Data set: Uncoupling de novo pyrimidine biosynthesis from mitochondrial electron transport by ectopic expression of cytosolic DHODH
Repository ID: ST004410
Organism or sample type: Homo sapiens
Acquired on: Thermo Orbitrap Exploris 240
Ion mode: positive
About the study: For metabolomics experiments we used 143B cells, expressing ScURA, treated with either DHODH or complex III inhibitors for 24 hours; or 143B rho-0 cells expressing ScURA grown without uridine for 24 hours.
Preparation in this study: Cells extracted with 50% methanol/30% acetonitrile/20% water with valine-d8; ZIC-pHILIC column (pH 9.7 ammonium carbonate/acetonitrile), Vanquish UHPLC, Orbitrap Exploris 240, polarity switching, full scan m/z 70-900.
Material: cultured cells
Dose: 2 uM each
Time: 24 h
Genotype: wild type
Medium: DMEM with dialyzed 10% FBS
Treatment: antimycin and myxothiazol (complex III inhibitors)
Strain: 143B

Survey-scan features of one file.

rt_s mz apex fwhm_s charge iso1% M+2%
765 259.966 1.1e5 136 - - -
767 552.845 1.1e5 131 - - -
767 213.094 8.3e4 5 - - -
771 280.994 3.4e5 157 1 15 -
772 255.945 2.2e5 154 - - -
775 833.280 9.8e4 8 - - -
775 214.927 8.0e4 147 - - -
775 212.089 7.5e4 21 - - -
776 566.845 1.4e5 136 - - -
777 777.109 8.5e4 7 - - -
778 227.200 9.2e4 362 - - -
780 392.915 1.8e5 142 - - -
781 273.917 8.2e4 158 - - -
781 584.819 7.7e4 137 - - -
782 315.942 1.1e5 147 - - -
782 880.827 7.6e4 96 - - -
783 397.993 1.1e5 134 - - -
784 588.826 1.0e5 128 - - -
785 550.869 2.5e5 133 - - -
785 353.939 1.3e5 139 - - -
785 897.148 9.2e4 36 - - -
786 841.618 1.0e5 4 - - -
786 833.065 9.1e4 9 - - -
786 897.071 8.8e4 5 - - -
787 212.098 1.8e5 14 - - -
787 833.280 8.4e4 35 - - -
788 841.784 1.1e5 28 - - -
788 897.300 7.7e4 18 - - -
789 833.351 1.1e5 9 - - -
789 409.853 9.1e4 127 - - -
793 396.887 2.1e5 143 - - -
793 813.728 7.5e4 8 - - -
795 339.264 4.3e5 277 1 24 -
795 241.155 2.9e5 310 - - -
795 212.088 8.3e4 36 - - -
795 777.662 7.7e4 18 - - -
797 528.899 1.1e6 129 - - -
797 550.881 1.0e6 142 - - -
797 176.974 1.6e5 4 - - -
798 257.978 3.2e5 155 1 13 -
